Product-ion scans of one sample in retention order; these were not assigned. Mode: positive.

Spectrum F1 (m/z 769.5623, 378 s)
1) 184.073 | 28
2) 185.085 | 1
3) 478.333 | 2
4) 502.331 | 6
5) 575.497 | 2
6) 579.534 | 15
7) 580.538 | 100
8) 597.465 | 1
9) 597.495 | 4
10) 628.528 | 2
11) 721.474 | 10
12) 722.480 | 3
13) 752.545 | 9
14) 758.568 | 74
15) 759.551 | 4
16) 759.584 | 8
17) 760.579 | 2
18) 763.557 | 2

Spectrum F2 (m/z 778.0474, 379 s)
1) 86.096 | 1
2) 184.075 | 2
3) 478.256 | 4
4) 478.323 | 14
5) 502.327 | 23
6) 503.321 | 2
7) 503.334 | 5
8) 575.508 | 3
9) 576.506 | 3
10) 637.504 | 1
11) 649.420 | 3
12) 649.924 | 13
13) 664.277 | 11
14) 665.274 | 2
15) 737.420 | 4
16) 737.454 | 1
17) 758.569 | 3
18) 778.041 | 100

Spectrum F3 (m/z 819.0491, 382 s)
1) 146.981 | 6
2) 184.073 | 50
3) 185.072 | 11
4) 575.505 | 7
5) 759.580 | 12
6) 760.569 | 100
7) 806.605 | 23
8) 808.621 | 6
9) 819.043 | 38

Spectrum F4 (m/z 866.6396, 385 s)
1) 184.074 | 13
2) 502.331 | 2
3) 626.529 | 3
4) 767.542 | 1
5) 783.610 | 1
6) 806.521 | 1
7) 806.544 | 1
8) 808.587 | 100
9) 866.637 | 31

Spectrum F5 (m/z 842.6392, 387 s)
1) 184.073 | 12
2) 743.558 | 1
3) 784.585 | 100
4) 842.640 | 27

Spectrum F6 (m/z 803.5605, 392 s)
1) 184.074 | 5
2) 184.080 | 2
3) 185.078 | 2
4) 413.261 | 16
5) 502.341 | 5
6) 528.345 | 31
7) 675.438 | 7
8) 745.595 | 8
9) 784.601 | 8
10) 803.561 | 100

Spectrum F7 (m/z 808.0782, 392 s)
1) 86.097 | 1
2) 124.999 | 2
3) 146.981 | 1
4) 184.073 | 100
5) 185.077 | 1
6) 602.521 | 2
7) 623.503 | 2
8) 624.507 | 9
9) 748.498 | 9
10) 784.601 | 1
11) 785.599 | 1
12) 805.982 | 1
13) 806.020 | 2
14) 806.567 | 2
15) 808.066 | 1

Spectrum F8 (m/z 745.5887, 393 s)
1) 184.074 | 15
2) 184.097 | 1
3) 185.075 | 5
4) 186.079 | 3
5) 602.530 | 5
6) 603.549 | 1
7) 604.523 | 12
8) 727.583 | 2
9) 727.623 | 2
10) 745.593 | 100

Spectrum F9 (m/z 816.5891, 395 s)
1) 184.074 | 16
2) 478.324 | 2
3) 550.354 | 1
4) 633.524 | 1
5) 757.514 | 3
6) 758.570 | 19
7) 816.590 | 100

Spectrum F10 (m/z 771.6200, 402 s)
1) 184.074 | 96
2) 185.076 | 20
3) 186.079 | 7
4) 504.358 | 3
5) 577.514 | 8
6) 599.502 | 13
7) 630.545 | 4
8) 723.492 | 15
9) 760.584 | 100
10) 761.589 | 11

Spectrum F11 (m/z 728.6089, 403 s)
1) 264.268 | 37
2) 337.279 | 4
3) 338.276 | 11
4) 339.288 | 5
5) 518.544 | 10
6) 530.515 | 2
7) 530.538 | 1
8) 548.544 | 41
9) 566.545 | 5
10) 585.525 | 16
11) 586.515 | 17
12) 586.552 | 2
13) 586.573 | 5
14) 587.497 | 2
15) 587.530 | 90
16) 669.494 | 5
17) 710.596 | 100
18) 728.614 | 5

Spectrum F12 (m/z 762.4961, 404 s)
1) 125.000 | 4
2) 184.074 | 100
3) 185.076 | 27
4) 186.078 | 9
5) 760.165 | 2

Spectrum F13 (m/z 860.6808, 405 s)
1) 86.097 | 6
2) 125.002 | 7
3) 184.074 | 97
4) 185.079 | 6
5) 604.326 | 7
6) 760.587 | 95
7) 761.565 | 21
8) 761.588 | 100
9) 799.516 | 8
10) 800.531 | 3

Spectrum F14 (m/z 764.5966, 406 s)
1) 184.073 | 10
2) 185.076 | 4
3) 186.077 | 4
4) 187.082 | 1
5) 340.276 | 1
6) 579.538 | 23
7) 623.509 | 1
8) 623.545 | 1
9) 705.493 | 1
10) 764.598 | 100

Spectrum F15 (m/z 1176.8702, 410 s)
1) 184.081 | 20
2) 760.572 | 60
3) 760.609 | 40
4) 782.542 | 32
5) 782.576 | 36
6) 786.586 | 100
7) 786.618 | 12
8) 787.581 | 12
9) 832.615 | 6
10) 1176.885 | 96

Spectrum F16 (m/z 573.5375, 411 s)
1) 119.087 | 2
2) 123.119 | 3
3) 500.441 | 15
4) 500.461 | 4
5) 555.458 | 7
6) 573.535 | 100

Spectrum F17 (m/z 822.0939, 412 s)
1) 124.997 | 7
2) 184.074 | 100
3) 185.079 | 15
4) 186.071 | 3
5) 810.569 | 5
6) 810.619 | 23
7) 811.614 | 12
8) 822.086 | 12

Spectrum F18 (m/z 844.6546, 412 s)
1) 125.001 | 1
2) 184.074 | 15
3) 786.601 | 100
4) 844.662 | 15

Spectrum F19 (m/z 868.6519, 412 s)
1) 184.074 | 13
2) 810.599 | 100
3) 868.663 | 10

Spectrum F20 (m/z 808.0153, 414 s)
1) 124.998 | 3
2) 146.981 | 6
3) 184.075 | 100
4) 185.079 | 18
5) 603.539 | 10
6) 625.522 | 49
7) 749.482 | 16
8) 749.523 | 43
9) 786.574 | 6
10) 786.607 | 81
11) 786.644 | 3
12) 787.578 | 3
13) 787.608 | 55
14) 788.749 | 10
15) 806.093 | 17

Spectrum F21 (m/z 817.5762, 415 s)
1) 184.069 | 12
2) 502.339 | 3
3) 506.324 | 4
4) 506.355 | 2
5) 526.327 | 1
6) 759.565 | 1
7) 810.603 | 10
8) 817.582 | 100

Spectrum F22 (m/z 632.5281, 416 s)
1) 95.087 | 2
2) 133.102 | 1
3) 135.117 | 2
4) 147.117 | 1
5) 161.130 | 2
6) 163.150 | 1
7) 243.209 | 3
8) 261.219 | 5
9) 263.234 | 1
10) 311.270 | 1
11) 335.261 | 20
12) 337.274 | 44
13) 339.293 | 2
14) 597.487 | 100
15) 615.499 | 71
16) 632.522 | 72

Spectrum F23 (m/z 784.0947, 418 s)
1) 125.000 | 4
2) 184.074 | 100
3) 185.076 | 8
4) 628.551 | 2
5) 724.510 | 2
6) 759.600 | 1
7) 781.556 | 2

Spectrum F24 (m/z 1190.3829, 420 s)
1) 184.073 | 8
2) 625.517 | 5
3) 749.475 | 1
4) 749.520 | 8
5) 782.528 | 1
6) 786.602 | 57
7) 787.611 | 4
8) 787.641 | 3
9) 808.545 | 4
10) 808.585 | 73
11) 809.589 | 8
12) 810.592 | 5
13) 810.655 | 1
14) 811.609 | 4
15) 812.625 | 3
16) 834.618 | 3
17) 1186.568 | 2
18) 1190.372 | 100

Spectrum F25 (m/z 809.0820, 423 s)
1) 146.981 | 12
2) 184.073 | 29
3) 603.531 | 19
4) 625.522 | 76
5) 626.522 | 6
6) 749.511 | 100
7) 750.517 | 5

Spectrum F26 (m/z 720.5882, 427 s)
1) 125.000 | 1
2) 184.073 | 22
3) 579.535 | 40
4) 718.284 | 1
5) 720.588 | 100

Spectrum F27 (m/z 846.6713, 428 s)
1) 184.073 | 100
2) 185.077 | 4
3) 663.547 | 6
4) 738.512 | 6
5) 759.578 | 7
6) 759.620 | 11
7) 776.523 | 4
8) 787.522 | 5
9) 787.551 | 5
10) 787.606 | 15
11) 788.617 | 73
12) 799.515 | 5
13) 816.599 | 7
14) 834.574 | 6
15) 834.617 | 7

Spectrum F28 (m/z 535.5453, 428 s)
1) 252.271 | 11
2) 253.273 | 11
3) 264.268 | 70
4) 265.271 | 100
5) 282.282 | 13
6) 283.281 | 15
7) 517.523 | 25

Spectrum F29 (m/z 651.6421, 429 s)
1) 100.113 | 3
2) 252.272 | 3
3) 264.266 | 41
4) 282.289 | 3
5) 516.504 | 5
6) 516.519 | 7
7) 534.523 | 100
8) 552.533 | 37

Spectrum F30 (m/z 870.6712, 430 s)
1) 184.073 | 12
2) 812.617 | 100
3) 870.670 | 23

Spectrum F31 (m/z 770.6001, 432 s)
1) 184.074 | 20
2) 332.298 | 1
3) 629.551 | 16
4) 770.607 | 100

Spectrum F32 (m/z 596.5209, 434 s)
1) 57.073 | 2
2) 155.070 | 3
3) 165.126 | 3
4) 193.121 | 2
5) 193.130 | 3
6) 277.177 | 18
7) 295.175 | 3
8) 299.263 | 6
9) 463.407 | 26
10) 519.478 | 84
11) 529.457 | 14
12) 547.473 | 64
13) 547.500 | 7
14) 561.478 | 14
15) 561.504 | 6
16) 579.497 | 81
17) 579.540 | 3
18) 596.525 | 100

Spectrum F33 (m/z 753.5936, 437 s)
1) 203.182 | 6
2) 204.184 | 4
3) 294.315 | 12
4) 295.322 | 5
5) 307.296 | 8
6) 308.308 | 4
7) 330.280 | 4
8) 361.274 | 100
9) 362.279 | 89
10) 392.293 | 74
11) 393.296 | 53
12) 466.323 | 5
13) 484.285 | 11
14) 485.288 | 6
15) 594.530 | 3
16) 611.530 | 9
17) 612.542 | 66
18) 735.555 | 8

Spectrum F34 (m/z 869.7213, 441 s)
1) 184.075 | 24
2) 782.551 | 1
3) 786.608 | 2
4) 796.618 | 4
5) 809.578 | 4
6) 810.540 | 8
7) 810.598 | 8
8) 811.603 | 30
9) 811.672 | 100
10) 869.717 | 19

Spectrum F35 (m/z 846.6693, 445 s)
1) 184.073 | 15
2) 787.552 | 1
3) 788.615 | 100

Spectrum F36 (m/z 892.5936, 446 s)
1) 605.583 | 8
2) 627.541 | 2
3) 751.510 | 13
4) 751.552 | 2
5) 810.597 | 68
6) 810.626 | 5
7) 834.627 | 14
8) 892.599 | 100

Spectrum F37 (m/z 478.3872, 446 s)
1) 88.076 | 2
2) 88.114 | 53
3) 478.392 | 100

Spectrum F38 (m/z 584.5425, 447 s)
1) 81.073 | 1
2) 285.243 | 11
3) 311.258 | 10
4) 313.276 | 14
5) 339.290 | 12
6) 549.487 | 100
7) 567.495 | 3
8) 567.510 | 1

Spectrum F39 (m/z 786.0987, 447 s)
1) 86.097 | 2
2) 125.000 | 3
3) 184.074 | 100
4) 185.077 | 1
5) 767.628 | 2

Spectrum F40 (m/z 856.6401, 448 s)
1) 184.074 | 14
2) 673.515 | 4
3) 761.501 | 1
4) 796.490 | 1
5) 796.590 | 1
6) 796.635 | 2
7) 796.681 | 1
8) 797.502 | 1
9) 797.580 | 1
10) 797.632 | 2
11) 798.607 | 2
12) 798.641 | 8
13) 810.588 | 1
14) 856.645 | 100

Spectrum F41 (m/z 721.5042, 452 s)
1) 59.063 | 5
2) 184.072 | 3
3) 297.308 | 1
4) 579.534 | 5
5) 580.540 | 21
6) 580.573 | 2
7) 721.503 | 100

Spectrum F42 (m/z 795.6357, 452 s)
1) 184.072 | 1
2) 612.571 | 12
3) 736.563 | 20
4) 795.632 | 100

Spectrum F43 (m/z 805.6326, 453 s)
1) 143.153 | 52
2) 184.073 | 41
3) 185.085 | 6
4) 413.270 | 12
5) 414.270 | 61
6) 415.272 | 27
7) 622.477 | 39
8) 622.622 | 15
9) 746.489 | 33
10) 746.625 | 28
11) 747.590 | 16
12) 747.619 | 13
13) 805.627 | 100

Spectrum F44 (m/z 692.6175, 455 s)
1) 83.089 | 2
2) 100.113 | 24
3) 319.187 | 1
4) 319.202 | 3
5) 320.196 | 2
6) 375.247 | 2
7) 581.231 | 2
8) 632.463 | 7
9) 692.621 | 100

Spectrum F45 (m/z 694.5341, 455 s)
1) 100.115 | 1
2) 155.010 | 2
3) 579.487 | 3
4) 579.537 | 100

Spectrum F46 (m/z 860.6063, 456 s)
1) 677.575 | 4
2) 773.655 | 4
3) 801.529 | 4
4) 801.610 | 7
5) 802.611 | 9
6) 860.613 | 100

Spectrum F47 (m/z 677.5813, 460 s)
1) 59.063 | 13
2) 184.073 | 4
3) 579.529 | 12
4) 617.176 | 11
5) 677.585 | 100

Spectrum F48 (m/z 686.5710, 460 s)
1) 131.088 | 4
2) 313.252 | 5
3) 315.277 | 4
4) 337.287 | 2
5) 339.281 | 6
6) 339.295 | 12
7) 387.288 | 25
8) 651.520 | 16
9) 651.544 | 53
10) 669.547 | 54
11) 686.579 | 100

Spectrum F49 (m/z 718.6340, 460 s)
1) 83.089 | 1
2) 100.112 | 18
3) 100.125 | 3
4) 184.074 | 7
5) 319.193 | 5
6) 321.201 | 1
7) 369.359 | 1
8) 658.499 | 6
9) 718.631 | 100

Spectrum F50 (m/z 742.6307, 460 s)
1) 184.078 | 83
2) 601.522 | 31
3) 707.527 | 100

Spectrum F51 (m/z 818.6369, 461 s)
1) 184.071 | 34
2) 185.077 | 10
3) 760.585 | 76
4) 818.631 | 100

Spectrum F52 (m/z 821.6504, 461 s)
1) 184.077 | 2
2) 185.075 | 1
3) 638.581 | 10
4) 761.423 | 1
5) 762.531 | 1
6) 762.575 | 13
7) 763.599 | 3
8) 821.646 | 100

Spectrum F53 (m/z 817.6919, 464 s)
1) 124.998 | 1
2) 184.073 | 19
3) 185.075 | 7
4) 186.079 | 5
5) 758.530 | 3
6) 759.572 | 15
7) 813.674 | 3
8) 817.693 | 100

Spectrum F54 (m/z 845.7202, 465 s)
1) 184.074 | 16
2) 786.563 | 1
3) 786.594 | 1
4) 787.669 | 100
5) 845.721 | 16

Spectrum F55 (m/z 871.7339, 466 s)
1) 184.074 | 18
2) 784.577 | 2
3) 811.638 | 2
4) 812.543 | 1
5) 812.570 | 2
6) 812.606 | 2
7) 813.685 | 100
8) 871.740 | 18

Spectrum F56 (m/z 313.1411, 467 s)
1) 91.056 | 40
2) 149.022 | 100
3) 205.084 | 44

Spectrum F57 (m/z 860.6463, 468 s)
1) 184.070 | 5
2) 778.560 | 5
3) 801.100 | 10
4) 801.519 | 74
5) 801.565 | 20
6) 802.609 | 15
7) 802.628 | 15
8) 802.654 | 10
9) 802.685 | 5
10) 809.625 | 5
11) 809.667 | 35
12) 830.652 | 40
13) 835.650 | 45
14) 835.707 | 20
15) 857.816 | 5
16) 860.659 | 100

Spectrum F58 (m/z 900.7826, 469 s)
1) 184.074 | 69
2) 185.076 | 3
3) 543.288 | 3
4) 602.366 | 8
5) 630.391 | 9
6) 787.657 | 7
7) 787.700 | 3
8) 813.616 | 3
9) 813.682 | 100
10) 840.511 | 2
11) 840.549 | 3
12) 841.548 | 5
13) 841.583 | 3
14) 842.623 | 4
15) 842.659 | 10
16) 865.698 | 3
17) 882.615 | 3
18) 900.783 | 9

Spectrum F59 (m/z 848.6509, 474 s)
1) 184.073 | 13
2) 723.370 | 1
3) 789.567 | 9
4) 790.621 | 12
5) 848.649 | 100

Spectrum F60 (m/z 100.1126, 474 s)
1) 53.043 | 2
2) 55.057 | 100
3) 58.066 | 2
4) 83.087 | 92
5) 100.115 | 82

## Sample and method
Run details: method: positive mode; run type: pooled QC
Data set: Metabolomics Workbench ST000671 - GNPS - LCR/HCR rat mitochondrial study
